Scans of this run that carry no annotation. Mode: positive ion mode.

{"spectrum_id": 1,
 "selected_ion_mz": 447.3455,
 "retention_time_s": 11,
 "peak_list": [[99.137, 174], [141.089, 959], [149.038, 109], [288.357, 96], [289.118, 1000], [307.204, 442], [401.940, 105], [428.916, 78], [430.104, 177], [431.160, 425]]}

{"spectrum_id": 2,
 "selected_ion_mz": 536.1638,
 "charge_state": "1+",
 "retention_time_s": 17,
 "peak_list": [[149.045, 551], [167.055, 147], [221.084, 126], [223.064, 94], [281.050, 716], [299.061, 1000], [341.018, 91], [344.976, 215], [359.027, 121], [415.035, 443]]}

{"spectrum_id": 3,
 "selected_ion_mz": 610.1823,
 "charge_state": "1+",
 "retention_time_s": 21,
 "peak_list": [[149.045, 177], [221.084, 252], [239.094, 137], [281.051, 137], [285.009, 307], [299.061, 203], [355.069, 1000], [400.983, 91], [415.035, 89], [418.996, 70]]}

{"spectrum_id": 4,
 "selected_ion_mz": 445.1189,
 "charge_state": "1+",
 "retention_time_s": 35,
 "peak_list": [[304.852, 43], [341.031, 86], [382.131, 38], [384.931, 32], [389.315, 36], [399.959, 156], [426.723, 178], [427.390, 49], [429.086, 1000], [436.760, 56]]}

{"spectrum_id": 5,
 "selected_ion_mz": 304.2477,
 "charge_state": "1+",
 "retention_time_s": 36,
 "peak_list": [[164.956, 198], [218.991, 90], [224.782, 99], [241.220, 283], [244.007, 172], [245.774, 113], [259.067, 237], [259.882, 200], [263.069, 121], [287.142, 1000]]}

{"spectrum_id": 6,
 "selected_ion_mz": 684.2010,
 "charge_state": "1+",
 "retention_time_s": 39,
 "peak_list": [[149.045, 258], [221.085, 241], [225.042, 306], [239.094, 153], [285.010, 146], [299.062, 147], [341.018, 492], [355.070, 680], [359.028, 1000], [429.089, 249]]}

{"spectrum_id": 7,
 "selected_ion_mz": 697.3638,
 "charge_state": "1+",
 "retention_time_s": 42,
 "peak_list": [[323.368, 730], [339.946, 139], [512.400, 216], [562.103, 130], [599.498, 461], [634.802, 223], [637.205, 140], [679.593, 628], [680.389, 1000], [688.453, 163]]}

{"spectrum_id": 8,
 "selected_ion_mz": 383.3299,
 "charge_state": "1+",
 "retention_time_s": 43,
 "peak_list": [[219.126, 137], [239.304, 91], [247.152, 435], [321.002, 103], [338.807, 337], [339.713, 149], [341.092, 145], [341.964, 132], [365.230, 1000], [366.034, 192]]}

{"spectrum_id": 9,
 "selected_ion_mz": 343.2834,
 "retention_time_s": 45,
 "peak_list": [[101.081, 149], [119.035, 343], [163.094, 89], [231.191, 1000], [243.097, 436], [269.094, 107], [273.209, 100], [298.188, 306], [324.956, 670], [325.905, 101]]}

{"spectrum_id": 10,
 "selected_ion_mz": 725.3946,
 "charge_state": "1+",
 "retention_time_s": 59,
 "peak_list": [[333.387, 317], [340.025, 337], [351.404, 1000], [540.404, 714], [621.577, 488], [627.654, 391], [663.023, 320], [706.760, 338], [707.573, 821], [708.462, 792]]}

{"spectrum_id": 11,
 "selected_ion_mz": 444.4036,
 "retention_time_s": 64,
 "peak_list": [[305.052, 156], [358.753, 298], [381.156, 387], [399.094, 1000], [400.009, 331], [400.845, 356], [409.114, 160], [425.966, 593], [427.188, 864], [429.219, 213]]}

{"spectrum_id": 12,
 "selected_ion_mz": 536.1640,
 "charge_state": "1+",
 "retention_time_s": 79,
 "peak_list": [[149.045, 517], [167.055, 153], [221.084, 104], [223.063, 84], [281.051, 672], [299.061, 1000], [341.016, 72], [344.975, 204], [359.028, 150], [415.036, 439]]}

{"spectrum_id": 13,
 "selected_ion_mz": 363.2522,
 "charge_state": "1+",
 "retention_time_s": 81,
 "peak_list": [[148.953, 139], [246.164, 59], [247.095, 1000], [265.112, 272], [300.128, 23], [305.190, 30], [318.942, 48], [326.989, 28], [344.972, 134], [346.017, 48]]}

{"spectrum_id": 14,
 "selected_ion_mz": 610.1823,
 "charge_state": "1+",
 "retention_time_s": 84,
 "peak_list": [[149.044, 198], [167.055, 60], [221.084, 275], [239.094, 154], [281.051, 117], [285.009, 293], [299.061, 192], [355.069, 1000], [400.984, 110], [415.036, 81]]}

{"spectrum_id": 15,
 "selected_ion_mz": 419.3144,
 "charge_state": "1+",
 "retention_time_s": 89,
 "peak_list": [[127.090, 547], [149.048, 117], [261.173, 35], [275.103, 1000], [293.275, 469], [303.376, 41], [373.917, 55], [374.869, 37], [401.129, 161], [402.132, 68]]}

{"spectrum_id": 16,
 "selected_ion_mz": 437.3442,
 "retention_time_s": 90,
 "peak_list": [[211.026, 57], [212.900, 45], [322.920, 294], [323.893, 62], [324.969, 360], [325.774, 87], [389.973, 57], [391.395, 92], [392.295, 1000], [419.150, 114]]}

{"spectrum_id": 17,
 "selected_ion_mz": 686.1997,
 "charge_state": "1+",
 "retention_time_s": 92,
 "peak_list": [[342.096, 118], [356.064, 185], [357.028, 144], [429.255, 361], [430.206, 250], [431.090, 1000], [501.452, 107], [642.414, 107], [668.263, 309], [669.146, 157]]}

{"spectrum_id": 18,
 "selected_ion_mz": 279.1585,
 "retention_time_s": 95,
 "peak_list": [[141.096, 50], [149.004, 224], [166.987, 144], [177.058, 33], [205.079, 1000], [215.119, 29], [223.250, 33], [251.150, 34], [261.256, 251], [262.232, 63]]}

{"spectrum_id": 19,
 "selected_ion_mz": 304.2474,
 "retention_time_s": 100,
 "peak_list": [[111.990, 191], [146.093, 128], [156.993, 123], [164.824, 362], [218.944, 332], [228.065, 226], [258.272, 151], [268.093, 124], [286.221, 363], [287.124, 1000]]}

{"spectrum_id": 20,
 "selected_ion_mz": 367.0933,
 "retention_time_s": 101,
 "peak_list": [[233.172, 159], [294.160, 140], [307.175, 80], [308.891, 1000], [321.928, 338], [322.957, 247], [331.300, 117], [339.915, 493], [349.133, 250], [350.282, 76]]}

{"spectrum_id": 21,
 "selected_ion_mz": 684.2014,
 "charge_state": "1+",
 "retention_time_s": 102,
 "peak_list": [[149.045, 327], [221.084, 339], [225.042, 340], [239.094, 174], [281.052, 175], [299.062, 176], [341.017, 467], [355.069, 539], [359.027, 1000], [429.087, 323]]}

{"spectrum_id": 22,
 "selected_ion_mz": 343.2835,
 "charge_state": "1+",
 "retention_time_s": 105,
 "peak_list": [[119.031, 466], [231.084, 1000], [240.146, 158], [243.020, 506], [269.209, 93], [280.311, 157], [285.224, 73], [300.158, 89], [324.893, 279], [325.954, 216]]}

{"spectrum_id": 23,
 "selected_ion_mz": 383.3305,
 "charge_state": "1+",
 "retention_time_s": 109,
 "peak_list": [[247.272, 485], [267.182, 145], [285.176, 251], [310.059, 213], [311.358, 104], [324.792, 190], [337.883, 254], [338.810, 326], [365.210, 1000], [365.921, 316]]}

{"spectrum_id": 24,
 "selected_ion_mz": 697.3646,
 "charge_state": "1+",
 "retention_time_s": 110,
 "peak_list": [[305.301, 291], [323.345, 888], [339.979, 216], [512.528, 390], [561.366, 153], [637.696, 161], [652.520, 192], [662.274, 157], [679.506, 545], [680.353, 1000]]}

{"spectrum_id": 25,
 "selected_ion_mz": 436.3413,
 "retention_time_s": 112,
 "peak_list": [[92.125, 53], [98.984, 1000], [108.144, 56], [128.953, 120], [133.006, 51], [201.217, 67], [210.950, 310], [212.947, 140], [300.002, 54]]}

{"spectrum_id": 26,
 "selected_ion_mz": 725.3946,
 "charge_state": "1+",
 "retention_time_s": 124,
 "peak_list": [[351.316, 1000], [540.473, 496], [589.306, 177], [639.507, 374], [640.564, 181], [680.330, 224], [681.345, 353], [707.368, 729], [708.342, 568], [717.584, 190]]}

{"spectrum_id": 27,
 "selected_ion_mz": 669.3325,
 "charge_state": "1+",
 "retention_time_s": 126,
 "peak_list": [[295.329, 1000], [339.906, 282], [484.249, 178], [555.772, 141], [584.752, 183], [620.235, 190], [624.804, 304], [647.431, 137], [651.343, 511], [652.337, 849]]}

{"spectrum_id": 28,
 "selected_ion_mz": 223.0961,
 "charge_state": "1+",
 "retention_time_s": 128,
 "peak_list": [[106.904, 76], [113.107, 52], [128.953, 119], [135.117, 33], [164.926, 40], [164.957, 1000], [182.894, 84], [182.968, 68], [196.933, 144], [209.010, 43]]}

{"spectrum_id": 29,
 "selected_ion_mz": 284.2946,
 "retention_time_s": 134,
 "peak_list": [[157.096, 85], [165.114, 97], [214.197, 71], [227.156, 65], [228.222, 70], [239.173, 298], [249.209, 422], [252.231, 129], [266.202, 731], [267.304, 1000]]}

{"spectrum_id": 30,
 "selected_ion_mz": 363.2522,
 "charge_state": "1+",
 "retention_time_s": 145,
 "peak_list": [[99.102, 273], [148.973, 144], [247.006, 1000], [265.068, 188], [344.722, 114]]}

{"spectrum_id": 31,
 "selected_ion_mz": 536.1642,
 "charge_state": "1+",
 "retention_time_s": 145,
 "peak_list": [[149.044, 679], [167.055, 212], [221.084, 100], [223.064, 92], [281.050, 572], [299.061, 1000], [341.017, 72], [344.975, 329], [359.028, 118], [415.035, 142]]}

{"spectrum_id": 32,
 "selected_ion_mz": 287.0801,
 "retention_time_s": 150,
 "peak_list": [[111.001, 27], [163.140, 24], [175.113, 22], [177.048, 1000], [224.991, 25], [229.232, 32], [241.229, 38], [241.979, 99], [269.235, 73], [270.218, 35]]}

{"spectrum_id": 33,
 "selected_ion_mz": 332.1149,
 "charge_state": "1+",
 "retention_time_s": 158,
 "peak_list": [[106.864, 56], [136.113, 47], [147.034, 49], [155.045, 45], [193.976, 53], [209.960, 57], [233.182, 55], [248.200, 181], [290.247, 1000], [290.883, 47]]}

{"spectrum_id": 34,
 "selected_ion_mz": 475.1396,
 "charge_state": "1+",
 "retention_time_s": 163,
 "peak_list": [[216.118, 95], [260.028, 292], [332.031, 1000], [369.276, 92], [412.497, 281], [416.227, 88], [429.381, 336], [430.280, 314], [457.155, 428], [458.231, 399]]}

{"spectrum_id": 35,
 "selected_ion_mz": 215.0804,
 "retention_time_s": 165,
 "peak_list": [[59.069, 553], [97.097, 188], [117.065, 339], [127.127, 246], [155.058, 169], [159.021, 132], [170.120, 167], [197.064, 1000], [198.145, 107], [199.944, 121]]}

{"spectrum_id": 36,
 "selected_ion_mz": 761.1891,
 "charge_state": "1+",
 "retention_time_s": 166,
 "peak_list": [[184.055, 1000], [281.051, 258], [506.208, 252], [606.641, 255], [618.132, 703], [703.563, 229], [716.294, 258], [742.381, 283], [743.484, 674], [752.812, 215]]}

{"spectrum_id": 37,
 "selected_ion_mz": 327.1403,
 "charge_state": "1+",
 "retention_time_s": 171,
 "peak_list": [[98.984, 1000], [105.034, 43], [133.085, 96], [137.046, 212], [153.069, 122], [154.123, 48], [174.992, 86], [229.101, 48], [233.036, 241], [251.046, 122]]}

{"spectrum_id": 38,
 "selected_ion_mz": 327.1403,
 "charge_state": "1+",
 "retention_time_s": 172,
 "peak_list": [[133.068, 150], [174.984, 79], [177.150, 149], [211.238, 44], [221.229, 134], [250.988, 1000], [268.954, 429], [282.116, 64], [283.199, 48], [309.172, 471]]}

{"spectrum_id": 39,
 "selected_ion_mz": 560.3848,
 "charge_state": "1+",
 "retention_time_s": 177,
 "peak_list": [[291.035, 167], [292.019, 96], [479.321, 115], [497.270, 259], [515.377, 692], [528.491, 89], [542.340, 287], [543.328, 1000], [549.190, 120], [551.902, 168]]}

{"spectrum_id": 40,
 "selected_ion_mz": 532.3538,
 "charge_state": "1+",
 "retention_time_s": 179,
 "peak_list": [[319.109, 42], [375.171, 1000], [431.234, 782], [487.296, 294], [532.354, 52]]}

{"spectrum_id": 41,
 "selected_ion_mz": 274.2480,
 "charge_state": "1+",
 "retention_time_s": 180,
 "peak_list": [[105.070, 154], [111.956, 85], [139.057, 534], [142.070, 1000], [184.132, 166], [196.111, 559], [199.121, 81], [201.046, 199], [219.056, 241], [257.094, 111]]}

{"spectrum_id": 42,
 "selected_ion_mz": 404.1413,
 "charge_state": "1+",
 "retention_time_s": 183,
 "peak_list": [[268.139, 125], [330.261, 113], [341.182, 334], [351.430, 118], [359.066, 525], [372.235, 237], [376.161, 94], [385.140, 93], [386.243, 1000], [387.327, 876]]}

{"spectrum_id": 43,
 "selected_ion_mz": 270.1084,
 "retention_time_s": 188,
 "peak_list": [[136.062, 1000], [137.065, 284], [138.062, 104], [138.068, 111], [270.109, 518]]}

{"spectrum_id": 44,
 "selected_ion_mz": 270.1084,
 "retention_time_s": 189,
 "peak_list": [[136.022, 1000], [136.967, 476], [138.022, 255], [252.226, 24], [253.236, 34], [270.105, 121]]}

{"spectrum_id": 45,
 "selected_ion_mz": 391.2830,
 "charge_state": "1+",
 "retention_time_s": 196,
 "peak_list": [[113.104, 398], [149.041, 1000], [259.069, 171], [260.986, 198], [275.116, 218], [279.092, 881], [359.238, 125], [373.273, 865], [374.129, 497], [382.249, 134]]}

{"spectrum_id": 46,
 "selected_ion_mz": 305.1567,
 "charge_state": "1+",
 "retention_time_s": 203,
 "peak_list": [[161.114, 113], [173.947, 295], [185.175, 78], [222.948, 290], [228.111, 236], [259.308, 154], [263.128, 80], [274.150, 138], [287.234, 496], [288.104, 1000]]}

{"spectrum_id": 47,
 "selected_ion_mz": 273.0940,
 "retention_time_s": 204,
 "peak_list": [[108.981, 1000], [136.859, 174], [174.199, 192], [190.960, 361], [192.055, 278], [204.961, 151], [213.027, 677], [229.046, 459], [255.179, 103], [259.094, 492]]}

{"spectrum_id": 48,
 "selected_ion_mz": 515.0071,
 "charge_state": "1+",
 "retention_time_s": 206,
 "peak_list": [[104.992, 319], [107.917, 27], [186.995, 1000], [260.728, 29], [268.998, 449], [277.883, 27], [294.197, 28], [330.137, 27], [420.725, 27], [505.288, 26]]}

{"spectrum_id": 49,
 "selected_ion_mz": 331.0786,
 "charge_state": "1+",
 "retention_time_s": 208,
 "peak_list": [[177.018, 160], [191.037, 107], [252.984, 1000], [254.977, 420], [265.867, 78], [274.998, 110], [285.201, 77], [286.283, 141], [299.200, 83], [313.037, 276]]}

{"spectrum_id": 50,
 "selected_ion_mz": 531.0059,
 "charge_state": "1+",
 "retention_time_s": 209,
 "peak_list": [[291.045, 228], [417.237, 201], [448.998, 172], [486.930, 1000], [493.518, 143], [496.128, 158], [511.108, 214], [513.064, 875], [514.292, 341], [522.686, 209]]}

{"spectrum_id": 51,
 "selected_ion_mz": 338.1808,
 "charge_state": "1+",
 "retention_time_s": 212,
 "peak_list": [[233.126, 180], [267.196, 250], [275.090, 1000], [282.301, 54], [293.169, 500], [295.224, 53], [303.372, 207], [306.092, 58], [320.196, 265], [321.277, 367]]}

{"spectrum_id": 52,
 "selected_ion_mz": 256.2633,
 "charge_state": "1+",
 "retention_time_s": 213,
 "peak_list": [[84.026, 100], [114.007, 93], [163.129, 102], [166.880, 79], [195.097, 82], [211.164, 63], [212.128, 131], [220.185, 108], [238.075, 1000], [239.240, 522]]}

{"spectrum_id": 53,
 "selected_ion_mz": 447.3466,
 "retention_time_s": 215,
 "peak_list": [[85.048, 91], [99.135, 161], [141.016, 417], [148.995, 94], [289.107, 1000], [307.080, 282], [429.186, 67], [430.096, 75], [431.111, 391], [438.446, 31]]}

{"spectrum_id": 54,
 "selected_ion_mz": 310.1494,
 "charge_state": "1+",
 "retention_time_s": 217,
 "peak_list": [[124.136, 93], [167.046, 97], [184.226, 124], [206.884, 73], [220.014, 130], [247.135, 184], [265.187, 326], [275.215, 537], [292.282, 489], [293.296, 1000]]}

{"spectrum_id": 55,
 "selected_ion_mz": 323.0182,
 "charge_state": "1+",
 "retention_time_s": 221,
 "peak_list": [[98.966, 279], [142.966, 125], [179.128, 146], [209.026, 225], [210.913, 584], [212.988, 215], [224.976, 148], [263.096, 147], [305.017, 1000], [305.829, 122]]}

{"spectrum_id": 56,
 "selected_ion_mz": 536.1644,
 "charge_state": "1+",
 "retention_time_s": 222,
 "peak_list": [[149.045, 615], [167.055, 154], [221.084, 125], [223.063, 115], [281.051, 668], [299.061, 1000], [341.017, 70], [344.976, 230], [359.028, 168], [415.036, 366]]}

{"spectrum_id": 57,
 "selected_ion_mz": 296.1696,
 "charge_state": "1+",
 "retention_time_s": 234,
 "peak_list": [[160.006, 52], [164.036, 65], [183.162, 71], [233.130, 1000], [243.188, 67], [251.070, 358], [261.256, 188], [264.156, 148], [278.262, 632], [279.225, 844]]}

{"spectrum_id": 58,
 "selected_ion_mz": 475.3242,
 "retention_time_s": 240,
 "peak_list": [[380.231, 109], [387.287, 97], [393.941, 73], [412.328, 96], [429.320, 73], [430.247, 188], [443.226, 103], [457.081, 275], [458.238, 1000], [466.559, 101]]}

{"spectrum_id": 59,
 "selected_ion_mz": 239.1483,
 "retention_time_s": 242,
 "peak_list": [[89.112, 124], [111.100, 42], [133.059, 1000], [151.062, 126], [177.116, 252], [183.204, 53], [193.156, 51], [195.106, 101], [221.074, 415], [222.146, 244]]}

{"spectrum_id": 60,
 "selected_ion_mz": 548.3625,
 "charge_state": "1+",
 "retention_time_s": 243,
 "peak_list": [[443.382, 77], [461.272, 75], [502.736, 50], [503.371, 603], [504.463, 42], [512.033, 30], [530.487, 255], [531.337, 1000], [539.693, 138], [540.396, 35]]}

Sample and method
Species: Mus musculus
Instrument: LTQ Orbitrap Velos
Sample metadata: material: brain cortex; strain: C57BL/6J; method: LC-MS/MS lipidomics, positive mode, C18 150 mm; time: 2 days; treatment: wild-type West Nile virus; extract: MPLEx chloroform/methanol, lipid phase
Dataset: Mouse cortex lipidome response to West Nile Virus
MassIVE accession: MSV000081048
